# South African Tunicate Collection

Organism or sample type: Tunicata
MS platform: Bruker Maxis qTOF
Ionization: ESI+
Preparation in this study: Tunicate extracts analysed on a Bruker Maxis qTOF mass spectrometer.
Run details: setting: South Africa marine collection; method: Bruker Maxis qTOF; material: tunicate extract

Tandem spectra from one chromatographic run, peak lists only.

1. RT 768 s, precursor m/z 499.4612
mass | Int.
---: | ---:
262.200 | 8
303.236 | 5
331.305 | 10
399.211 | 8
401.351 | 6
455.468 | 8
496.895 | 8
497.458 | 8
499.460 | 100

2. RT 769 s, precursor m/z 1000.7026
mass | Int.
---: | ---:
303.116 | 23
305.136 | 13
313.107 | 14
314.178 | 14
331.117 | 14
349.120 | 16
357.205 | 18
359.110 | 28
360.118 | 29
377.118 | 65
416.166 | 16
417.293 | 18
452.214 | 22
831.594 | 23
943.635 | 39
944.639 | 29
944.664 | 21
945.651 | 34
948.599 | 19
997.688 | 21
998.701 | 18
1000.697 | 100

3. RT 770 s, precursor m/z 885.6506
mass | Int.
---: | ---:
222.127 | 6
227.150 | 4
307.076 | 6
374.157 | 4
507.358 | 4
643.469 | 7
644.463 | 4
661.401 | 4
772.495 | 4
773.531 | 6
775.545 | 7
776.539 | 7
856.534 | 4
881.604 | 5
882.570 | 3
882.633 | 4
883.664 | 5
885.655 | 100

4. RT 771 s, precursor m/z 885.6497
mass | Int.
---: | ---:
222.153 | 4
225.136 | 7
227.158 | 3
253.110 | 4
319.219 | 4
560.348 | 5
643.471 | 9
644.477 | 3
664.419 | 3
773.524 | 6
774.533 | 4
775.536 | 14
776.532 | 6
777.541 | 4
831.616 | 4
882.551 | 3
882.732 | 3
883.673 | 4
885.656 | 100

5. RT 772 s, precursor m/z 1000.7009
mass | Int.
---: | ---:
199.928 | 33
207.081 | 32
209.077 | 37
294.178 | 31
331.116 | 42
332.178 | 25
337.130 | 40
349.126 | 27
377.125 | 58
378.124 | 67
388.173 | 39
414.159 | 23
433.172 | 34
434.188 | 29
452.200 | 22
654.423 | 39
883.624 | 25
943.639 | 91
945.632 | 35
997.704 | 48
998.698 | 100
1000.706 | 94

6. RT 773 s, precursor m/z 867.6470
mass | Int.
---: | ---:
202.187 | 7
203.157 | 4
243.154 | 7
261.078 | 4
263.102 | 4
279.088 | 4
325.100 | 8
479.293 | 7
511.296 | 8
519.337 | 6
863.658 | 7
865.488 | 4
865.602 | 11
865.653 | 9
867.651 | 100

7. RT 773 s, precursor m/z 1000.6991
mass | Int.
---: | ---:
267.093 | 25
287.130 | 21
303.133 | 20
309.142 | 22
313.106 | 24
331.115 | 33
335.113 | 21
337.134 | 31
349.124 | 18
359.113 | 50
377.124 | 88
378.129 | 18
395.136 | 44
396.137 | 19
433.191 | 36
451.205 | 39
943.654 | 44
945.665 | 33
996.720 | 28
997.707 | 78
998.704 | 65
1000.698 | 100

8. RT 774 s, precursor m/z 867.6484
mass | Int.
---: | ---:
261.129 | 4
285.859 | 5
344.903 | 5
381.152 | 8
389.212 | 6
623.405 | 5
625.415 | 3
651.475 | 3
826.615 | 3
865.547 | 3
865.596 | 7
865.706 | 5
867.652 | 100

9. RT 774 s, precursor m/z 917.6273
mass | Int.
---: | ---:
331.127 | 8
351.099 | 8
352.113 | 12
384.183 | 5
402.191 | 5
420.202 | 5
690.437 | 5
745.487 | 6
802.548 | 9
805.505 | 9
806.509 | 6
813.617 | 5
857.604 | 8
857.699 | 5
859.632 | 6
913.645 | 17
914.675 | 26
915.674 | 41
917.632 | 100

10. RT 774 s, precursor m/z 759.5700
mass | Int.
---: | ---:
437.340 | 9
495.360 | 6
584.886 | 9
663.452 | 8
756.534 | 6
757.544 | 5
757.695 | 8
759.572 | 100

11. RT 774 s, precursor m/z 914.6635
mass | Int.
---: | ---:
243.116 | 17
287.089 | 14
305.102 | 10
307.117 | 34
315.211 | 16
333.100 | 13
351.107 | 32
574.323 | 9
633.357 | 13
803.547 | 10
805.521 | 14
857.607 | 17
859.644 | 19
911.545 | 18
911.664 | 15
912.659 | 53
914.671 | 100

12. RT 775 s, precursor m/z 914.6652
mass | Int.
---: | ---:
223.065 | 11
259.103 | 8
305.102 | 16
333.098 | 16
351.102 | 15
407.168 | 15
476.264 | 10
560.331 | 8
693.378 | 13
745.476 | 27
747.494 | 7
802.550 | 8
803.555 | 15
805.498 | 11
806.526 | 8
857.607 | 21
858.604 | 17
911.670 | 13
912.138 | 8
912.656 | 29
912.765 | 8
914.667 | 100

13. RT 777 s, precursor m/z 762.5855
mass | Int.
---: | ---:
184.071 | 9
186.223 | 9
207.139 | 8
308.150 | 9
316.192 | 7
336.214 | 16
344.185 | 6
382.235 | 7
448.345 | 12
449.347 | 8
449.400 | 9
467.793 | 8
493.345 | 6
494.340 | 8
504.404 | 10
517.329 | 6
551.329 | 6
606.469 | 18
759.571 | 15
760.605 | 14
762.586 | 100

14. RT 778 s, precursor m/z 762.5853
mass | Int.
---: | ---:
237.172 | 9
242.118 | 6
262.147 | 7
324.142 | 8
336.215 | 24
380.205 | 12
382.222 | 11
392.271 | 7
400.235 | 8
448.343 | 15
492.335 | 11
494.347 | 37
495.344 | 9
538.325 | 10
606.470 | 23
607.472 | 10
650.468 | 7
651.470 | 11
652.725 | 7
759.579 | 8
759.665 | 8
762.584 | 100

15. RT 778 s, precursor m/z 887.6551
mass | Int.
---: | ---:
227.156 | 5
331.173 | 6
477.218 | 4
643.485 | 8
663.400 | 9
773.531 | 6
775.524 | 22
776.538 | 5
777.529 | 4
780.568 | 3
820.610 | 4
884.164 | 8
884.633 | 4
885.345 | 6
885.653 | 24
886.091 | 8
887.654 | 100

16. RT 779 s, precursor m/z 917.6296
mass | Int.
---: | ---:
287.090 | 5
289.110 | 4
305.102 | 5
306.101 | 3
311.107 | 4
333.088 | 10
351.105 | 16
420.204 | 3
633.359 | 5
693.378 | 4
745.480 | 4
746.484 | 4
802.543 | 3
803.534 | 3
805.510 | 3
857.611 | 10
858.605 | 7
859.624 | 6
913.664 | 4
914.665 | 18
915.668 | 9
917.629 | 100

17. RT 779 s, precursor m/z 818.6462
mass | Int.
---: | ---:
181.120 | 13
262.145 | 10
263.146 | 10
306.137 | 8
307.133 | 13
334.124 | 11
352.139 | 16
482.272 | 18
483.287 | 12
548.395 | 8
550.407 | 10
593.334 | 17
594.392 | 13
595.329 | 9
595.409 | 14
705.464 | 14
706.519 | 22
707.463 | 11
707.526 | 12
816.037 | 8
816.595 | 9
818.647 | 100

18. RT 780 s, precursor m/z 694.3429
mass | Int.
---: | ---:
624.999 | 8
637.287 | 10
638.274 | 5
639.275 | 6
640.277 | 6
653.315 | 100
654.316 | 30
655.312 | 27
656.227 | 5
656.318 | 22
691.463 | 6
691.521 | 8
692.465 | 13
692.550 | 8

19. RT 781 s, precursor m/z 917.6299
mass | Int.
---: | ---:
181.051 | 2
259.098 | 3
289.111 | 3
305.104 | 4
311.113 | 3
315.087 | 3
323.118 | 2
333.098 | 8
351.108 | 16
352.114 | 5
407.172 | 6
448.192 | 2
745.489 | 5
746.490 | 4
802.550 | 3
805.504 | 4
857.615 | 14
858.614 | 6
859.622 | 5
914.671 | 13
915.671 | 7
917.636 | 100

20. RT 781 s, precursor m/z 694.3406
mass | Int.
---: | ---:
598.261 | 5
637.277 | 12
639.294 | 8
653.318 | 100
654.242 | 6
654.319 | 55
655.254 | 5
655.318 | 50
656.325 | 22
691.451 | 8
691.518 | 7
692.519 | 8

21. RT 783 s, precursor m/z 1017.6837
mass | Int.
---: | ---:
257.123 | 8
275.132 | 6
285.117 | 8
287.130 | 9
305.132 | 11
314.122 | 8
321.144 | 8
331.125 | 8
349.129 | 37
350.138 | 7
367.140 | 9
558.302 | 7
902.592 | 8
954.707 | 14
957.662 | 9
958.645 | 12
958.690 | 13
1013.708 | 16
1014.723 | 100
1015.556 | 6
1015.727 | 47
1017.686 | 77

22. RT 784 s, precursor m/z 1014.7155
mass | Int.
---: | ---:
122.098 | 5
247.096 | 8
257.122 | 6
303.118 | 8
314.182 | 6
331.123 | 8
349.129 | 30
367.132 | 8
369.142 | 8
379.198 | 8
406.192 | 7
446.180 | 5
807.677 | 8
840.529 | 7
952.685 | 6
954.705 | 16
955.685 | 5
957.683 | 12
958.663 | 7
959.710 | 5
1012.707 | 59
1014.718 | 100

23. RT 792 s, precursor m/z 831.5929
mass | Int.
---: | ---:
193.087 | 3
265.071 | 11
266.075 | 5
283.083 | 7
305.105 | 3
309.086 | 2
354.203 | 4
481.239 | 3
548.324 | 3
589.336 | 5
607.345 | 3
662.487 | 3
663.404 | 3
719.470 | 18
720.474 | 5
721.458 | 4
722.518 | 3
771.560 | 3
774.572 | 3
828.569 | 3
829.602 | 4
831.597 | 100

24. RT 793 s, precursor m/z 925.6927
mass | Int.
---: | ---:
117.115 | 9
305.101 | 7
316.161 | 6
323.115 | 10
332.149 | 8
334.166 | 12
362.164 | 12
381.254 | 9
757.547 | 7
868.677 | 9
871.630 | 8
911.559 | 8
921.640 | 9
922.002 | 7
922.686 | 9
923.018 | 13
923.732 | 12
925.697 | 100

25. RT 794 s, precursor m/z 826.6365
mass | Int.
---: | ---:
145.098 | 14
263.095 | 13
279.094 | 17
307.076 | 30
520.369 | 22
567.351 | 14
607.352 | 18
659.451 | 16
719.473 | 100
720.474 | 38
823.521 | 21
823.598 | 16

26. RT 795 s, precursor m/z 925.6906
mass | Int.
---: | ---:
291.126 | 10
304.161 | 9
310.144 | 12
323.113 | 10
362.171 | 13
734.541 | 9
754.518 | 10
814.539 | 17
815.556 | 14
816.552 | 14
817.552 | 15
868.672 | 15
869.653 | 16
870.663 | 12
922.026 | 26
922.640 | 15
925.697 | 100

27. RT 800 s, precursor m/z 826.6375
mass | Int.
---: | ---:
145.059 | 18
162.125 | 17
189.094 | 31
217.083 | 19
261.075 | 22
263.093 | 27
267.083 | 18
381.163 | 14
391.279 | 13
589.338 | 13
607.347 | 43
608.358 | 24
663.410 | 18
679.465 | 15
719.472 | 100
720.470 | 30
824.628 | 26

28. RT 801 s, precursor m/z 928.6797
mass | Int.
---: | ---:
118.125 | 7
122.094 | 7
231.103 | 5
259.094 | 8
277.108 | 8
305.102 | 13
323.113 | 35
341.117 | 5
360.153 | 5
363.162 | 6
379.152 | 5
435.234 | 6
759.491 | 8
816.567 | 8
819.518 | 5
868.670 | 7
869.669 | 7
871.625 | 18
872.626 | 7
925.698 | 11
926.668 | 42
928.687 | 100

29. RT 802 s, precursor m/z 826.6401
mass | Int.
---: | ---:
185.075 | 16
189.102 | 13
235.097 | 16
251.114 | 17
261.079 | 12
265.067 | 24
305.181 | 16
307.085 | 14
325.094 | 31
381.144 | 18
455.221 | 10
533.277 | 11
567.339 | 13
607.348 | 26
719.475 | 100
720.474 | 19
775.537 | 19
775.583 | 12
823.569 | 12

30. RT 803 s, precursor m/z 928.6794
mass | Int.
---: | ---:
201.090 | 6
207.139 | 8
259.097 | 32
277.113 | 9
305.104 | 37
306.110 | 8
307.116 | 7
323.115 | 48
324.115 | 16
325.123 | 6
344.149 | 7
362.159 | 8
380.175 | 9
816.565 | 10
819.528 | 7
868.671 | 16
869.665 | 6
871.634 | 30
872.631 | 11
925.707 | 7
926.678 | 28
928.692 | 100
